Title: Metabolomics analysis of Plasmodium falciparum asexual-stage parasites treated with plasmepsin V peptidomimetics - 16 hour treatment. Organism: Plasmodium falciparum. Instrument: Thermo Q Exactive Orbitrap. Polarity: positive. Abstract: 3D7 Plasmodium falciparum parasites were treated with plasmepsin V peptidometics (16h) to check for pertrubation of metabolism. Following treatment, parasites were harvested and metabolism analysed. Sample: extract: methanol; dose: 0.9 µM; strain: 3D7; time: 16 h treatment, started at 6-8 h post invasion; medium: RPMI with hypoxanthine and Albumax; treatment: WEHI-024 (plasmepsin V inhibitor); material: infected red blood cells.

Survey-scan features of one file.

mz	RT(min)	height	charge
1220.719	7.95	9.2e4	-
885.293	7.96	5.2e4	-
791.792	7.96	4.5e4	-
129.102	7.96	3.4e4	-
853.792	7.98	1.2e5	-
676.809	7.98	8.9e4	-
614.809	7.98	6.1e4	-
163.133	7.98	4.1e4	-
363.147	7.98	4.1e4	-
319.903	7.98	3.9e4	-
453.238	7.98	3.9e4	-
128.937	7.98	3.1e4	-
760.789	7.99	5.6e4	-
720.774	7.99	4.5e4	-
517.865	7.99	3.9e4	-
675.338	7.99	3.9e4	-
610.864	8.01	2.1e5	-
146.980	8.01	1.4e5	-
862.810	8.01	9.5e4	-
145.097	8.01	4.7e4	-
358.918	8.03	2.7e5	-
128.943	8.03	4.7e4	-
257.150	8.03	4.0e4	-
968.774	8.04	2.1e5	-
442.901	8.04	1.5e5	-
112.087	8.04	1.1e5	-
194.067	8.04	1.1e5	-
130.966	8.04	1.0e5	-
379.147	8.04	4.4e4	-
365.206	8.04	4.0e4	-
132.965	8.04	3.7e4	-
102.055	8.04	3.6e4	-
340.203	8.04	3.5e4	-
217.180	8.04	3.4e4	-
294.206	8.04	3.3e4	-
173.128	8.04	3.2e4	-
665.817	8.06	4.7e4	-
172.116	8.07	3.5e4	-
716.828	8.09	2.9e5	-
103.050	8.09	8.9e4	-
128.070	8.09	6.0e4	-
1147.727	8.09	5.2e4	-
885.793	8.09	4.7e4	-
1021.755	8.11	9.3e4	-
1032.749	8.11	6.2e4	-
128.957	8.11	6.1e4	-
633.849	8.11	5.6e4	-
1011.765	8.11	4.6e4	-
317.172	8.11	4.4e4	-
173.165	8.11	4.0e4	-
239.089	8.12	5.3e4	-
106.971	8.14	8.9e4	-
453.277	8.14	7.3e4	-
212.033	8.14	6.7e4	-
1158.724	8.14	4.0e4	-
361.139	8.15	8.5e4	-
581.837	8.15	4.4e4	-
778.828	8.17	1.7e5	-
1052.758	8.17	1.7e5	-
601.847	8.17	1.1e5	-
1083.754	8.17	5.6e4	-
717.829	8.17	4.8e4	-
622.355	8.17	3.4e4	-
1094.746	8.18	9.4e4	-
244.081	8.18	7.7e4	-
1262.711	8.18	6.6e4	-
169.949	8.18	3.8e4	-
482.184	8.20	3.7e4	-
245.186	8.20	3.1e4	-
114.055	8.22	1.7e5	-
579.864	8.22	1.4e5	-
130.065	8.22	5.0e4	-
162.039	8.22	4.5e4	-
464.882	8.23	2.6e5	-
811.800	8.23	1.1e5	-
144.080	8.23	9.2e4	-
464.835	8.23	6.4e4	-
247.117	8.23	6.3e4	-
780.800	8.23	6.0e4	-
843.802	8.23	5.4e4	-
227.199	8.23	5.2e4	-
1011.265	8.23	4.7e4	-
130.958	8.23	4.6e4	-
706.339	8.23	4.2e4	-
916.292	8.23	4.1e4	-
570.847	8.25	1.6e5	-
738.810	8.25	1.3e5	-
358.892	8.25	1.3e5	-
685.828	8.25	1.3e5	-
590.855	8.25	1.3e5	-
486.835	8.25	1.1e5	-
895.783	8.25	8.5e4	-
1105.738	8.25	8.0e4	-
748.330	8.25	4.2e4	-
269.126	8.26	1.0e5	-
129.957	8.26	8.7e4	-
249.148	8.26	6.6e4	-
1200.712	8.26	4.8e4	-
497.855	8.26	4.7e4	-
232.034	8.26	4.0e4	-
412.795	8.26	3.8e4	-
413.858	8.28	1.6e5	-
612.835	8.28	9.0e4	-
146.060	8.28	8.8e4	-
118.065	8.28	8.6e4	-
170.060	8.28	5.2e4	-
527.885	8.28	4.2e4	-
326.280	8.28	3.2e4	-
698.788	8.30	4.6e4	-
692.423	8.30	3.7e4	-
296.051	8.30	3.3e4	-
884.792	8.31	2.4e5	-
1116.731	8.31	5.3e4	-
275.913	8.31	3.8e4	-
1010.765	8.33	1.3e5	-
1231.710	8.33	5.3e4	-
759.319	8.33	4.3e4	-
1012.738	8.33	3.9e4	-
299.712	8.33	3.9e4	-
1095.246	8.33	3.6e4	-
128.968	8.33	3.2e4	-
186.124	8.34	9.9e4	-
365.127	8.34	8.0e4	-
151.096	8.34	6.8e4	-
475.873	8.34	6.4e4	-
128.937	8.34	4.8e4	-
128.972	8.34	4.2e4	-
658.773	8.36	1.1e5	-
180.065	8.36	1.1e5	-
435.855	8.36	5.3e4	-
517.864	8.36	5.2e4	-
1242.700	8.36	4.2e4	-
304.248	8.36	4.0e4	-
698.542	8.36	3.9e4	-
838.680	8.36	3.7e4	-
1063.746	8.37	6.6e4	-
592.831	8.37	5.7e4	-
235.921	8.37	4.7e4	-
387.247	8.37	4.4e4	-
669.937	8.37	4.4e4	-
1273.703	8.37	3.9e4	-
633.345	8.37	3.7e4	-
957.783	8.39	9.3e4	-
581.837	8.39	6.2e4	-
506.873	8.39	5.8e4	-
276.180	8.39	5.7e4	-
864.783	8.39	4.7e4	-
352.754	8.39	4.7e4	-
183.077	8.39	4.6e4	-
128.958	8.41	5.6e4	-
927.782	8.41	4.8e4	-
969.274	8.41	4.3e4	-
782.773	8.41	4.1e4	-
675.337	8.42	4.0e4	-
600.403	8.42	3.7e4	-
566.427	8.42	3.2e4	-
717.332	8.42	3.2e4	-
251.164	8.44	7.9e4	-
250.188	8.44	5.8e4	-
340.179	8.44	5.8e4	-
227.131	8.44	4.5e4	-
305.124	8.44	4.1e4	-
294.206	8.44	3.6e4	-
528.855	8.44	3.5e4	-
692.422	8.44	3.3e4	-
747.829	8.45	1.6e5	-
383.216	8.45	7.4e4	-
1041.763	8.45	6.0e4	-
131.118	8.45	4.5e4	-
928.756	8.45	4.2e4	-
958.286	8.45	3.9e4	-
132.065	8.47	6.5e4	-
969.775	8.47	5.4e4	-
664.346	8.47	4.1e4	-
633.849	8.47	4.0e4	-
340.093	8.47	3.6e4	-
150.026	8.47	3.4e4	-
128.963	8.47	3.1e4	-
1095.745	8.49	4.3e4	-
314.280	8.49	4.2e4	-
341.885	8.49	3.6e4	-
623.827	8.49	3.5e4	-
466.842	8.50	7.9e4	-
592.799	8.50	6.0e4	-
539.847	8.50	6.0e4	-
297.921	8.50	4.1e4	-
172.097	8.50	3.3e4	-
269.108	8.50	3.1e4	-
842.800	8.52	2.2e5	-
227.151	8.52	5.6e4	-
183.101	8.52	4.4e4	-
1000.275	8.52	4.4e4	-
236.073	8.53	4.0e4	-
782.567	8.53	3.2e4	-
242.099	8.55	2.3e5	-
212.033	8.55	1.0e5	-
1189.723	8.55	6.6e4	-
1041.764	8.55	5.9e4	-
302.117	8.55	5.8e4	-
170.081	8.55	5.2e4	-
158.154	8.55	5.1e4	-
332.257	8.55	4.0e4	-
163.075	8.55	3.9e4	-
132.964	8.55	3.8e4	-
183.065	8.55	3.8e4	-
549.868	8.55	3.5e4	-
231.123	8.55	3.3e4	-
268.104	8.57	1.9e5	-
937.774	8.57	1.0e5	-
188.032	8.57	4.4e4	-
185.042	8.57	4.4e4	-
940.777	8.57	3.9e4	-
215.128	8.57	3.6e4	-
132.102	8.57	3.4e4	-
113.107	8.57	3.4e4	-
280.162	8.57	3.3e4	-
833.783	8.57	3.2e4	-
622.355	8.58	5.2e4	-
393.311	8.58	5.0e4	-
1095.250	8.58	4.9e4	-
177.054	8.58	4.7e4	-
205.086	8.58	3.8e4	-
302.564	8.58	3.7e4	-
788.610	8.58	3.6e4	-
916.292	8.60	3.4e4	-
284.222	8.61	6.3e4	-
227.199	8.61	5.4e4	-
748.329	8.61	5.1e4	-
636.791	8.61	4.7e4	-
1147.728	8.61	4.1e4	-
142.086	8.61	3.7e4	-
180.102	8.61	3.4e4	-
300.705	8.61	3.3e4	-
822.792	8.63	9.9e4	-
843.301	8.63	6.0e4	-
373.232	8.63	5.6e4	-
454.848	8.63	3.6e4	-
1032.748	8.64	7.3e4	-
530.828	8.64	5.4e4	-
770.310	8.64	3.1e4	-
103.955	8.64	3.1e4	-
906.773	8.66	9.2e4	-
696.818	8.66	5.5e4	-
1012.737	8.66	4.7e4	-
717.329	8.66	3.9e4	-
398.884	8.68	4.7e4	-
1125.744	8.68	4.5e4	-
348.773	8.68	4.4e4	-
1116.736	8.68	3.9e4	-
302.149	8.69	5.3e4	-
885.293	8.69	4.1e4	-
1095.744	8.69	3.5e4	-
670.441	8.69	3.5e4	-
185.117	8.69	3.1e4	-
227.138	8.71	4.4e4	-
665.819	8.71	3.8e4	-
1262.704	8.72	4.6e4	-
326.280	8.72	3.5e4	-
1063.746	8.74	7.3e4	-
633.849	8.74	4.7e4	-
215.139	8.74	4.4e4	-
1053.259	8.74	4.2e4	-
674.836	8.76	1.7e5	-
1105.736	8.76	7.7e4	-
948.766	8.76	7.1e4	-
166.975	8.76	6.3e4	-
212.074	8.76	5.1e4	-
257.150	8.76	4.4e4	-
95.060	8.76	3.9e4	-
118.122	8.76	3.7e4	-
156.102	8.76	3.6e4	-
173.128	8.76	3.5e4	-
786.597	8.76	3.5e4	-
266.150	8.77	5.7e4	-
173.080	8.77	5.5e4	-
235.921	8.77	4.1e4	-
128.971	8.77	3.7e4	-
465.886	8.77	3.2e4	-
343.160	8.79	6.0e4	-
864.784	8.79	4.6e4	-
362.142	8.79	4.3e4	-
150.026	8.79	4.1e4	-
239.127	8.79	4.0e4	-
212.128	8.79	3.6e4	-
633.346	8.79	3.5e4	-
424.278	8.79	3.3e4	-
310.243	8.79	3.1e4	-
227.131	8.79	3.1e4	-
151.061	8.80	7.8e4	-
526.372	8.80	3.8e4	-
621.855	8.82	1.4e5	-
340.190	8.82	6.7e4	-
452.359	8.82	5.2e4	-
874.301	8.84	4.1e4	-
720.772	8.85	3.5e4	-
926.785	8.87	1.4e5	-
132.065	8.87	6.0e4	-
128.943	8.87	4.2e4	-
703.497	8.88	5.8e4	-
199.169	8.88	5.6e4	-
277.730	8.88	3.9e4	-
481.683	8.88	3.6e4	-
302.899	8.88	3.5e4	-
1094.747	8.90	9.9e4	-
177.091	8.90	6.8e4	-
398.884	8.90	4.3e4	-
581.836	8.90	4.2e4	-
623.828	8.91	4.1e4	-
1106.238	8.91	3.5e4	-
327.008	8.93	6.1e4	-
348.773	8.93	5.1e4	-
196.133	8.93	4.3e4	-
1242.700	8.93	4.3e4	-
748.827	8.93	4.2e4	-
160.097	8.93	4.0e4	-
361.139	8.95	2.0e5	-
340.302	8.95	9.7e4	-
300.204	8.95	8.2e4	2
383.120	8.95	5.8e4	-
190.107	8.95	5.6e4	-
148.039	8.95	4.3e4	-
215.094	8.95	3.9e4	-
207.124	8.95	3.9e4	-
387.247	8.95	3.4e4	-
159.149	8.96	4.9e4	-
1231.710	8.96	4.4e4	-
414.234	8.96	4.1e4	-
259.165	8.96	3.7e4	-
319.903	8.96	3.3e4	-
928.757	8.98	3.6e4	-
218.110	8.99	6.2e4	-
780.800	8.99	5.3e4	-
1158.719	8.99	5.1e4	-
172.116	8.99	3.9e4	-
760.792	9.01	4.1e4	-
759.820	9.01	4.1e4	-
453.448	9.01	3.7e4	-
946.791	9.03	9.1e4	-
528.855	9.03	6.5e4	-
559.855	9.03	6.0e4	-
592.799	9.03	5.1e4	-
801.311	9.03	5.0e4	-
664.347	9.03	3.3e4	-
275.913	9.03	3.3e4	-
938.276	9.03	3.1e4	-
274.121	9.04	7.2e4	-
1074.736	9.04	6.5e4	-
696.818	9.04	4.6e4	-
748.329	9.04	4.1e4	-
196.105	9.04	4.0e4	-
526.373	9.06	3.9e4	-
837.677	9.06	3.9e4	-
231.185	9.06	3.8e4	-
212.062	9.06	3.7e4	-
969.777	9.07	5.1e4	-
193.143	9.07	3.9e4	-
873.801	9.09	1.4e5	-
329.005	9.09	5.5e4	-
495.882	9.09	5.5e4	-
885.794	9.09	4.9e4	-
706.336	9.09	4.6e4	-
302.899	9.09	4.2e4	-
527.885	9.09	4.0e4	-
927.782	9.09	3.7e4	-
1000.277	9.09	3.7e4	-
340.314	9.09	3.6e4	-
916.294	9.09	3.4e4	-
663.847	9.11	1.5e5	-
252.133	9.11	7.8e4	-
130.966	9.11	6.8e4	-
215.048	9.11	6.6e4	-
453.221	9.11	5.0e4	-
227.213	9.11	3.7e4	-
128.936	9.11	3.6e4	-
782.773	9.11	3.4e4	-
669.937	9.11	3.1e4	-
990.754	9.12	8.1e4	-
1114.755	9.12	6.7e4	-
173.128	9.12	3.9e4	-
843.801	9.12	3.7e4	-
786.595	9.12	3.3e4	-
758.819	9.14	1.9e5	-
235.688	9.15	6.2e4	-
1178.728	9.15	5.9e4	-
129.102	9.15	4.5e4	-
142.086	9.15	4.4e4	-
160.181	9.15	3.9e4	-
269.194	9.15	3.2e4	-
705.837	9.17	1.5e5	-
769.810	9.17	1.3e5	-
456.351	9.17	6.4e4	-
843.301	9.17	5.9e4	-
1116.732	9.17	5.7e4	-
1262.712	9.17	5.1e4	-
374.236	9.17	3.7e4	-
159.149	9.19	4.6e4	-
1032.751	9.19	4.4e4	-
622.356	9.19	4.3e4	-
885.292	9.19	4.0e4	-
999.775	9.20	1.1e5	-
